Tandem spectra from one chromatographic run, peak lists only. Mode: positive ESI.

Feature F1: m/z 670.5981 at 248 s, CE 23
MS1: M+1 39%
m/z  Abundance
102.128  10000
624.560  4685
407.014  4609
123.142  4409
242.927  4248
353.155  4236
569.454  4160
431.771  4109
650.433  3892
385.230  3633
309.662  3579

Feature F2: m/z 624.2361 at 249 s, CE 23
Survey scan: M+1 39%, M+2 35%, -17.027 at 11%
m/z  Abundance
295.103  10000
221.084  6572
369.124  6548
239.095  6460
184.074  5015
299.062  3159
230.224  3003
449.860  2642
76.026  2461

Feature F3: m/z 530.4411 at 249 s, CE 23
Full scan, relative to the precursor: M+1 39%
m/z  Abundance
369.300  10000
266.174  2773
442.089  2639
346.406  2474
190.042  2415
78.986  2397
278.754  2382
206.787  2181
425.694  2153
139.175  2019
110.025  1976

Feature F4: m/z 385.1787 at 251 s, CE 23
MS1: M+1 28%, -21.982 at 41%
m/z  Abundance
385.178  10000
188.798  345
239.839  340
67.054  309
71.093  287
194.085  278
103.134  259
220.764  257

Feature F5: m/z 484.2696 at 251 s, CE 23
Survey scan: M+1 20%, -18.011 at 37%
m/z  Abundance
484.273  10000
209.117  5752
89.060  4333
336.069  3875
110.902  3865
75.082  3809
337.334  3740
406.754  3643
124.961  3411
125.999  3313

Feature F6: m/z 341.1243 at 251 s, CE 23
m/z  Abundance
173.096  10000
99.081  5794
170.065  4912
304.323  4612
95.919  4425
170.021  4413
145.050  4325
248.154  3914
209.027  3911
331.076  3908
58.967  3584

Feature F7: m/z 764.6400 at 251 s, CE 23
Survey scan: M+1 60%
m/z  Abundance
764.639  10000
102.128  1183
500.394  428
663.453  323
607.393  161
80.948  159
185.969  127

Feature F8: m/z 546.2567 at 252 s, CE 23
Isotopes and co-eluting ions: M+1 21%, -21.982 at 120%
m/z  Abundance
546.256  10000
184.074  566
485.204  525
529.374  510
491.863  456
133.086  445
343.035  414
78.905  392
173.083  387
110.859  374

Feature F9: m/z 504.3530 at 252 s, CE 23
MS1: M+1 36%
m/z  Abundance
102.128  10000
490.420  2664
416.040  2585
297.985  2045
117.082  1989
440.315  1960
472.911  1940
249.313  1898
173.996  1805
83.038  1636

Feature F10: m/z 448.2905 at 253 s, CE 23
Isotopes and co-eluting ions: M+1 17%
m/z  Abundance
62.027  10000
56.751  9946
55.236  9800
64.439  9692
54.873  9526
290.093  9082
428.182  9043
131.592  8950
74.134  8936
139.764  8931

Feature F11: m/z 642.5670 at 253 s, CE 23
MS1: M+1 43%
m/z  Abundance
463.219  10000
102.128  6758
620.990  6509
623.975  6025
278.027  5312
370.458  5244

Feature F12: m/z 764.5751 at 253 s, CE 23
m/z  Abundance
102.128  10000
500.394  3806
663.450  2514
607.390  1984
531.659  1033
553.719  1033
433.938  1008
345.059  986
411.786  917
109.960  911
99.022  902
338.942  896
136.156  892

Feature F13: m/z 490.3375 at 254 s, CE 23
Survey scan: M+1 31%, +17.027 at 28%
m/z  Abundance
434.255  10000
226.831  8552
72.055  8311
178.824  8162
401.320  8106
349.272  7024
317.362  6962

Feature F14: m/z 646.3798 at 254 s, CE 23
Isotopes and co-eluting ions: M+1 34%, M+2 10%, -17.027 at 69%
m/z  Abundance
493.557  10000
455.685  9272
103.855  9131
301.305  9014
517.835  8975
593.045  8652
537.657  8076
77.062  7153

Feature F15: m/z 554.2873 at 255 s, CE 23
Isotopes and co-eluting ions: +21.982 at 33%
m/z  Abundance
295.008  10000
313.019  6724
414.271  2808
267.014  2605
249.002  2375
223.024  1796
369.082  1403
184.074  1002
323.075  1000
276.998  901
425.214  738
251.019  666
351.071  547
352.388  523
228.085  518
409.676  514
207.944  504
130.834  493

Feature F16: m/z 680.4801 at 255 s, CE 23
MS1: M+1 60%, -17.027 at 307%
m/z  Abundance
501.977  10000
371.759  9604
322.965  8784
248.742  8467

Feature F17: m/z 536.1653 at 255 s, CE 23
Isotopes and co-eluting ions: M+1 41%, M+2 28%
m/z  Abundance
299.062  10000
503.108  5329
415.036  5217
281.052  1595
129.014  1480
197.765  1451
188.206  1407
216.043  1405
83.042  1393
217.254  1352
56.892  1335

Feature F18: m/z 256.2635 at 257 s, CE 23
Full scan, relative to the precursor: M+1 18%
m/z  Abundance
256.263  10000

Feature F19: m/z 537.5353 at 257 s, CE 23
m/z  Abundance
184.073  10000
299.306  8887
281.295  6040
537.535  5879
282.280  3506
299.062  3479
202.066  1991
417.034  1392
505.101  1367
168.154  1324
260.772  1244
517.987  1237
226.890  1174
374.260  1171
81.037  1107

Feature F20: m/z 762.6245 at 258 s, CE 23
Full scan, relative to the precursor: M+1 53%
m/z  Abundance
762.624  10000
498.378  464
202.089  275
190.169  158
91.045  151
307.191  148
312.756  143
106.866  142

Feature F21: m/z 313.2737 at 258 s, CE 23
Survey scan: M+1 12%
m/z  Abundance
313.274  10000
299.061  3022
253.195  1675
281.052  1630
152.174  1377

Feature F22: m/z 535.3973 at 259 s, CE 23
m/z  Abundance
535.397  10000
299.061  793
415.038  631
202.066  451
503.107  352
467.864  307
387.162  275
127.014  268
143.870  253
58.900  244

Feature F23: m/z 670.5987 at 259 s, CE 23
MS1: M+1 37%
m/z  Abundance
102.128  10000
407.362  2761
175.065  2505
276.771  2493
96.016  2389
245.901  2371
94.066  2262

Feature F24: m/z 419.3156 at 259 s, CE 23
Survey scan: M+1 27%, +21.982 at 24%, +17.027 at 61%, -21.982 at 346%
m/z  Abundance
317.989  10000
98.100  8967
189.035  8967

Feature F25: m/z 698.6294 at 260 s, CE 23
m/z  Abundance
102.128  10000
369.122  6284
295.103  5469
239.095  5410
221.085  5186
198.114  2386
311.171  2028
523.239  2004
93.998  1992
438.779  1956
655.160  1890
637.059  1871
262.852  1829

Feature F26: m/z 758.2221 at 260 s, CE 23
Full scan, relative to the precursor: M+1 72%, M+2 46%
m/z  Abundance
299.062  10000
503.107  6841
429.089  6138
355.069  3721
415.036  3042
359.029  2957
281.052  2551
239.095  1832
221.085  1212
149.045  1052
295.103  1017
167.055  842
229.907  790
276.066  665
395.414  662
445.122  622
101.005  593
314.775  567

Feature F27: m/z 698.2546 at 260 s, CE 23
m/z  Abundance
102.128  10000
295.103  6089
221.085  5815
299.062  5518
369.121  5498
202.060  4204
239.094  4121
584.029  3628
221.742  3594
313.114  3467
483.733  3406
116.055  3396

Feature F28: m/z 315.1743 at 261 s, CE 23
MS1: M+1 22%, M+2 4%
m/z  Abundance
64.060  10000
104.140  8198
99.958  7693
176.089  7568

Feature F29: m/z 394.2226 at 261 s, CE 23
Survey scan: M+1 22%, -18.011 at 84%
m/z  Abundance
209.117  10000
138.181  4495
183.978  3940
80.053  3924
64.890  3841

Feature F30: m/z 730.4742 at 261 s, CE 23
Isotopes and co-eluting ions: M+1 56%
m/z  Abundance
102.128  10000
673.321  2207
202.089  2197
80.948  1449
405.192  1401
132.868  1309
266.156  1241
155.876  1218
613.340  1204
286.760  1195
287.943  1138
641.827  1134
465.843  1112
509.875  1101
274.876  1057

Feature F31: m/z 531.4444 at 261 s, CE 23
m/z  Abundance
390.272  10000
370.304  8236
103.039  6194
369.300  4444
73.016  4169
475.401  3860
438.239  3462
66.959  3409
361.444  3340

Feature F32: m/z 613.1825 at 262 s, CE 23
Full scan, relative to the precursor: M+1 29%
m/z  Abundance
358.069  10000
357.068  7622
356.072  4685
355.069  4207
392.458  2069
224.056  1956
136.929  1909
440.068  1902
423.126  1748
369.980  1703
210.818  1595
85.020  1522

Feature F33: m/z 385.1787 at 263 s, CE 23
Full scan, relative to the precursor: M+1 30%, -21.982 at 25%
m/z  Abundance
385.178  10000
333.327  461
372.997  396
50.932  395
126.129  349

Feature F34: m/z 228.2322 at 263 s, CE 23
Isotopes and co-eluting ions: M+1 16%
m/z  Abundance
228.232  10000

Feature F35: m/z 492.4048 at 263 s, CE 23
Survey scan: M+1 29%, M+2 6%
m/z  Abundance
118.854  10000
268.795  9331
253.177  9009
388.959  8594
218.045  7998
77.042  7993
57.956  7769
148.034  7397

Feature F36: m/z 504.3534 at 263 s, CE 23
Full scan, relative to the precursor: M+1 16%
m/z  Abundance
363.289  10000
490.419  5869
160.882  3162
416.037  2944
496.548  2805
311.188  2795
162.915  2747
274.321  2744
403.077  2546
170.169  2355
248.171  2355

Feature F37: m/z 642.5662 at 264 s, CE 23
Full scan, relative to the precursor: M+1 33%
m/z  Abundance
102.128  10000
574.251  7114
425.285  4065
243.817  3726
115.918  3447
84.905  3254
75.905  3245

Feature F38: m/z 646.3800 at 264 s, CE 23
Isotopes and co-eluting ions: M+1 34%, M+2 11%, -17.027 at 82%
m/z  Abundance
184.073  10000
133.086  4548
221.209  3523
525.345  3418
548.258  3152
472.401  3130
496.755  3037
500.355  2900

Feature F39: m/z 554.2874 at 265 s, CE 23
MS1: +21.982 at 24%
m/z  Abundance
295.008  10000
313.019  5181
223.024  2810
249.003  2228
267.013  1891
323.076  1213
414.271  1061
276.998  939
351.071  827
369.082  815
251.019  418
305.067  390
205.013  384
313.041  383
202.066  361
221.008  326
327.034  221
172.062  220

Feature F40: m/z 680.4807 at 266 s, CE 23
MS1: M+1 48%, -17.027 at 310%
m/z  Abundance
231.405  10000
184.074  9961
129.574  9946
160.707  9479
329.433  8974
136.719  8827
146.368  8625
141.541  8477

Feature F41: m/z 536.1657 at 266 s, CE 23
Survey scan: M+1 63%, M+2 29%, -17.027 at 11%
m/z  Abundance
299.062  10000
415.038  4304
503.107  3802
184.073  3674
281.052  3192
404.693  1657
402.245  1655
515.289  1496
526.303  1347
105.144  1334

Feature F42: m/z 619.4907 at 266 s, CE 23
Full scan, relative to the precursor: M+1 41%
m/z  Abundance
619.490  10000
184.073  215
572.796  151
523.731  142
93.058  142
316.828  136
323.243  130
374.215  126
340.667  125

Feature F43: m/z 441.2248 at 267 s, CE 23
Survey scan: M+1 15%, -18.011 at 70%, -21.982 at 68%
m/z  Abundance
441.224  10000
381.162  277
55.893  276
200.981  246
120.017  232

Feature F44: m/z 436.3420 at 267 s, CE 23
m/z  Abundance
436.339  10000
129.853  8481
350.368  7998
198.074  7915

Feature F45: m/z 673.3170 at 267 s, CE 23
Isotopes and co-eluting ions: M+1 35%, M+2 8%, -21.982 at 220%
m/z  Abundance
673.316  10000
555.253  2803
481.180  1553
599.245  645
655.305  262
499.192  148
453.186  123
133.086  99
415.151  84

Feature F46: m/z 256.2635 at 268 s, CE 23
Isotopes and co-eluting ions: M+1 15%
m/z  Abundance
256.263  10000

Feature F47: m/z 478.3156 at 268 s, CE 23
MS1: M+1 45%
m/z  Abundance
202.089  10000
273.202  5672
331.341  5024
71.014  4995

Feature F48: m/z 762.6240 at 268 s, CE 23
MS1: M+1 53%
m/z  Abundance
762.624  10000
498.379  311
202.089  200
500.396  117
189.205  101
100.112  98
189.194  98
149.106  96
672.178  95
326.098  94
755.269  94

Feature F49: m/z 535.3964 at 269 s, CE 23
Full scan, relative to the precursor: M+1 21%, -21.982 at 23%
m/z  Abundance
535.397  10000
299.062  858
503.109  458
415.035  277
167.055  224
456.054  211
323.820  193
216.955  179
389.007  178

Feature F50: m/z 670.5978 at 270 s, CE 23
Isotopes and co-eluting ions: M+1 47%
m/z  Abundance
102.128  10000
184.073  3496
487.337  1644
155.938  1449

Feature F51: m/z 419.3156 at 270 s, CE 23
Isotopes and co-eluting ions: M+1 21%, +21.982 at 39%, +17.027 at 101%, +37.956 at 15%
m/z  Abundance
363.172  10000
101.876  3347
307.111  3163
65.893  2705
69.029  2590
258.776  2448
56.976  2441
295.977  2362
241.747  2242

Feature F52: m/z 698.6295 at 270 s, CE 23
m/z  Abundance
102.128  10000
295.103  5625
239.095  4966
369.122  3879
221.085  3816
299.061  1991
202.066  1443
481.273  1429
175.965  1422
367.771  1361
261.034  1344
293.122  1332
94.888  1304
452.138  1270
489.047  1263

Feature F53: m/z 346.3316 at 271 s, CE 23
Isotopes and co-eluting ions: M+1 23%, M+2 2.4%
m/z  Abundance
346.332  10000
298.312  73

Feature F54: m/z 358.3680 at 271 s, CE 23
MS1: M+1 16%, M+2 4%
m/z  Abundance
358.368  10000
191.107  51

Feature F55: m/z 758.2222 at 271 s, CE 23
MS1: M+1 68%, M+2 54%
m/z  Abundance
299.062  10000
429.088  6572
503.107  5947
355.070  5200
359.028  5103
415.035  4592
281.051  4158
239.095  2595
225.043  1265
673.319  1179
221.085  1169
295.102  956
167.056  952
341.017  844
475.004  801
149.045  778
521.320  746
758.226  695

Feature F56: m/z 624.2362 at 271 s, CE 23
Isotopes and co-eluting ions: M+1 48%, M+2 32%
m/z  Abundance
184.073  10000
295.104  6338
239.096  5601
369.123  4802
221.085  4595
399.393  2778
228.164  2654
403.867  2362
76.954  2318
253.255  2122

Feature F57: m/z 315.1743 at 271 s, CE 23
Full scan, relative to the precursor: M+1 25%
m/z  Abundance
117.070  10000
255.210  7403
61.077  3764

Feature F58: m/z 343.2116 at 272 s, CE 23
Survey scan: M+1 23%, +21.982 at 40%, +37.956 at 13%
m/z  Abundance
291.939  10000
244.294  8790
333.846  8417
189.826  7404

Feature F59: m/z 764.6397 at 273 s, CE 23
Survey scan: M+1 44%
m/z  Abundance
764.639  10000
102.128  1458
500.395  389
663.454  269
607.389  220
85.101  65
551.322  50

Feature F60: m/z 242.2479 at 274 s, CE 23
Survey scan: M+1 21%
m/z  Abundance
242.248  10000
198.951  59

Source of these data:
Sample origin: Homo sapiens
Mass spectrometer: Thermo Orbitrap Exploris 240
Time: 72 hours post infection
Treatment: HCMV infection (TB40/E-GFP)
Material: cultured fibroblast cells
Strain: HFF-hTERT fibroblasts
Dataset: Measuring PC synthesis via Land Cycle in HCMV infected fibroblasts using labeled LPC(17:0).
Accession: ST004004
